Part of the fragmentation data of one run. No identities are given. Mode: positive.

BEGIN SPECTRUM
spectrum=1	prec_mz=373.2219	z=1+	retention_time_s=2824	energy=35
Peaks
211.035|100.00
271.001|27.93
287.093|9.05
299.111|13.88
310.971|9.01
313.235|26.05
317.025|9.03
341.093|19.49
342.136|36.94
346.721|9.92
355.164|86.43
356.335|11.45
358.109|9.95
359.297|22.91
END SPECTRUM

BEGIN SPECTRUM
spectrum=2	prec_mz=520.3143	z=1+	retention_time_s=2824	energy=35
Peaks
193.080|4.19
235.007|4.27
236.173|4.48
237.107|7.23
281.061|5.75
486.434|21.69
487.078|100.00
END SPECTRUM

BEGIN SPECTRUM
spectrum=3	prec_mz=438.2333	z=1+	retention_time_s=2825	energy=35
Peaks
241.052|100.00
256.125|21.73
257.807|9.61
271.117|11.74
288.808|30.93
295.021|77.49
322.205|14.45
378.424|11.25
395.351|68.95
405.292|10.68
406.349|10.16
417.723|10.63
420.426|23.63
421.096|72.56
END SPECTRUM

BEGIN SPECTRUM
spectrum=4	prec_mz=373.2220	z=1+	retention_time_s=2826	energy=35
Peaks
193.191|45.00
211.069|47.24
254.060|19.90
311.228|11.49
313.210|48.12
328.145|24.22
328.922|11.61
331.188|10.75
337.224|12.74
341.227|14.53
344.000|16.59
345.256|100.00
346.107|18.66
355.339|81.15
END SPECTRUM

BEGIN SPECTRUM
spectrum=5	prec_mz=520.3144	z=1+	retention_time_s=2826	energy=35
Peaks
237.068|5.08
280.951|4.46
486.974|100.00
END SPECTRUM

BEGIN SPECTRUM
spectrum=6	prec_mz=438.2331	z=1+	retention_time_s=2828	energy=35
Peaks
150.058|8.38
151.077|16.46
160.078|7.97
222.948|13.77
241.063|52.59
294.360|19.45
295.040|100.00
356.369|8.56
395.266|36.21
396.394|10.47
410.142|19.98
419.498|23.39
420.378|58.35
421.047|42.38
END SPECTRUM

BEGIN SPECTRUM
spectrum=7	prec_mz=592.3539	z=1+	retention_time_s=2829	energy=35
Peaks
190.972|9.23
235.033|17.92
278.925|15.41
323.133|17.66
367.193|9.95
411.097|7.46
455.086|5.61
473.256|5.98
528.988|11.57
575.060|100.00
END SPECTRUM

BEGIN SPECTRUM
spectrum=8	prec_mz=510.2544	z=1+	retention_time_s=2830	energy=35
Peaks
217.237|27.29
261.101|39.87
317.192|38.57
374.294|32.57
390.408|26.15
452.357|22.79
462.475|26.54
464.123|30.49
466.091|31.62
481.207|31.93
483.415|25.05
492.471|100.00
493.349|22.79
494.396|29.13
END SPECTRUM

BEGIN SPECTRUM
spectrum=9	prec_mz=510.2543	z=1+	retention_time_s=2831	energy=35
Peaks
209.171|16.15
344.404|13.42
389.257|55.37
396.117|11.48
437.363|13.02
438.224|60.01
450.390|28.34
457.460|32.35
478.216|32.91
483.439|15.37
491.275|20.01
492.294|100.00
500.955|20.69
501.568|71.48
END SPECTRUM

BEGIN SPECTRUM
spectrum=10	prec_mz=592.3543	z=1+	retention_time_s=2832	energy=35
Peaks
190.891|7.32
235.059|18.86
278.985|14.40
322.970|20.54
367.031|13.18
411.019|7.94
455.121|5.72
473.158|5.47
528.952|15.83
575.135|100.00
END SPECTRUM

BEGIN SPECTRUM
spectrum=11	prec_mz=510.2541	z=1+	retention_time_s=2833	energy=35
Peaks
263.875|16.19
321.090|17.21
356.995|19.46
379.215|17.93
405.175|17.05
425.443|16.42
437.269|23.78
474.169|84.13
478.386|19.63
480.101|20.59
482.251|56.74
485.784|18.85
492.297|100.00
493.462|23.07
END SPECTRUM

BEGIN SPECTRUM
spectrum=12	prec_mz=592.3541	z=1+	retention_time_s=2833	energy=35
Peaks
190.997|9.29
235.151|11.88
278.965|14.67
323.028|18.41
366.989|10.69
411.046|8.51
454.884|7.23
473.217|5.47
529.014|13.13
575.094|100.00
END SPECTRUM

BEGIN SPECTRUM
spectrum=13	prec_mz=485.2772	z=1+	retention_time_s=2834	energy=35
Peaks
146.921|18.12
279.997|19.43
342.056|21.62
370.115|24.67
371.018|24.84
396.003|39.53
424.277|27.39
425.389|15.50
442.333|25.83
450.182|29.35
458.136|23.55
468.150|100.00
469.283|34.47
476.574|18.64
END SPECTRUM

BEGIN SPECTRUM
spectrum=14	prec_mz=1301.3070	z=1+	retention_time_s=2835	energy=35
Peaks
597.310|75.00
667.297|38.18
737.528|57.81
1010.693|57.91
1055.858|100.00
1083.241|74.51
1282.224|67.29
END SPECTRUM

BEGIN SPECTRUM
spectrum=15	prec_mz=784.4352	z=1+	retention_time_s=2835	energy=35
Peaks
235.008|12.78
271.039|13.87
272.102|11.28
278.853|13.76
322.996|12.24
367.037|9.66
381.070|9.20
519.063|15.27
520.114|32.18
652.171|25.59
688.829|8.48
730.472|26.71
731.107|100.00
766.289|13.23
END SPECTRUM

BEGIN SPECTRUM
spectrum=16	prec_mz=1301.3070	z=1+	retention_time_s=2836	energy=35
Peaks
575.324|20.41
621.224|60.40
686.723|39.87
789.271|49.07
903.564|100.00
963.934|85.55
1000.980|69.82
1107.230|22.00
1108.624|47.34
1172.481|28.20
1254.653|21.95
1282.659|18.81
1283.597|57.91
END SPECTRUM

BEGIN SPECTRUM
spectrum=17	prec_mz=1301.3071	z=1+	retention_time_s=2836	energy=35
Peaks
614.862|68.12
1129.623|99.80
1283.395|100.00
END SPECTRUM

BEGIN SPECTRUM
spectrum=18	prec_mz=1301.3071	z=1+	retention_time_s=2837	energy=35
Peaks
561.376|80.96
651.419|45.78
703.485|43.02
822.265|43.29
886.517|100.00
1139.357|75.63
1182.533|34.77
1265.482|67.53
END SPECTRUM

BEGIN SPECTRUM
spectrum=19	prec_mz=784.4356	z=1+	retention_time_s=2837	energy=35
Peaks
235.077|11.61
249.026|8.51
271.113|11.83
278.957|11.12
293.081|11.79
337.019|9.53
366.993|9.93
519.280|11.66
520.169|24.39
652.231|17.24
688.860|8.66
730.311|12.73
731.093|100.00
766.287|16.32
END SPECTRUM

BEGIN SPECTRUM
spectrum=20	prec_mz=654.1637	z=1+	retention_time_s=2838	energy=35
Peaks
271.061|84.77
272.084|100.00
273.071|62.16
274.104|40.31
433.053|12.05
434.087|29.44
435.120|25.00
436.029|35.01
492.260|8.35
END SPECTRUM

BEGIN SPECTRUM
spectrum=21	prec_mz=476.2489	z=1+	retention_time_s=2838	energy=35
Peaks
175.107|41.67
191.115|6.37
193.074|30.13
227.185|4.63
228.060|5.29
276.968|7.03
396.697|5.77
440.852|100.00
458.152|15.76
459.217|26.46
END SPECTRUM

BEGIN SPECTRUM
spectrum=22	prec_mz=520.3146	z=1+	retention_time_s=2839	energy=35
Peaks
191.069|8.34
235.015|12.31
279.084|8.44
323.024|5.97
366.940|6.70
484.978|100.00
END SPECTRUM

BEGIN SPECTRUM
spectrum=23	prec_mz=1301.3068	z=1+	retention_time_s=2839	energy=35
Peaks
547.557|100.00
768.105|12.73
898.301|14.12
1012.345|20.03
1099.604|24.54
1215.625|44.51
1269.475|20.02
1283.656|26.20
END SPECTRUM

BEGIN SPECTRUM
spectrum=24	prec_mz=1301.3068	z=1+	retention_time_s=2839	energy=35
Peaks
412.460|100.00
440.277|91.70
504.223|38.45
652.177|77.05
787.175|44.09
790.089|74.37
858.209|58.98
903.469|55.71
1167.660|57.13
1257.700|64.94
END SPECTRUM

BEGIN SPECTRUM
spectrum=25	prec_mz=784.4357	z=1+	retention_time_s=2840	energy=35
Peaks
235.051|11.63
248.992|9.74
271.122|9.11
278.989|16.49
323.086|9.11
367.061|12.61
381.086|10.88
519.189|7.81
520.111|21.70
652.259|15.47
689.004|8.62
730.179|7.95
731.022|100.00
766.363|18.73
END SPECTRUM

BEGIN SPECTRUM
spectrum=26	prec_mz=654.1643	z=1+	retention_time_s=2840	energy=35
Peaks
271.113|74.32
272.059|100.00
273.074|61.04
274.089|32.71
433.072|5.85
434.091|19.57
435.070|18.25
436.151|34.77
492.203|5.94
END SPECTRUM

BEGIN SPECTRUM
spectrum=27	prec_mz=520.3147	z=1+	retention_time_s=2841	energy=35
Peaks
190.997|7.69
235.003|9.76
278.940|7.73
323.121|4.14
367.051|6.51
485.015|100.00
END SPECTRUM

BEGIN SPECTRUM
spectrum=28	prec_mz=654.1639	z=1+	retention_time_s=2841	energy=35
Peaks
271.090|77.64
272.051|100.00
273.050|63.43
274.074|37.33
433.099|9.88
434.102|18.42
435.199|23.89
436.108|30.98
491.391|4.02
492.236|7.82
END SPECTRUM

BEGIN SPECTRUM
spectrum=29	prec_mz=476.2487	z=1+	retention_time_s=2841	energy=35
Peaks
169.113|5.66
175.140|21.77
191.136|11.51
193.078|16.36
227.073|7.01
228.244|21.12
235.014|16.09
278.859|14.37
308.250|4.56
323.038|10.11
441.093|100.00
447.819|7.53
458.497|26.68
459.242|19.64
END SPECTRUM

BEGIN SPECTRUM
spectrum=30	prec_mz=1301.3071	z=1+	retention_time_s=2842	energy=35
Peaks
449.898|78.76
653.448|93.90
707.069|43.58
1122.321|31.71
1125.949|52.54
1139.949|100.00
1213.729|48.27
1253.666|98.83
1256.646|49.76
1259.290|92.92
1272.537|64.31
1285.385|49.44
END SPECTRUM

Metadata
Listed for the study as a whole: Petroselinum crispum, blank sample
Instrument: LTQ-FT (Thermo Fisher Scientific)
Sample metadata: tissue: shoot; treatment: greenhouse grown, 34S labeled; organism: Petroselinum crispum
Study: LC-MS analysis of parsley
Accession: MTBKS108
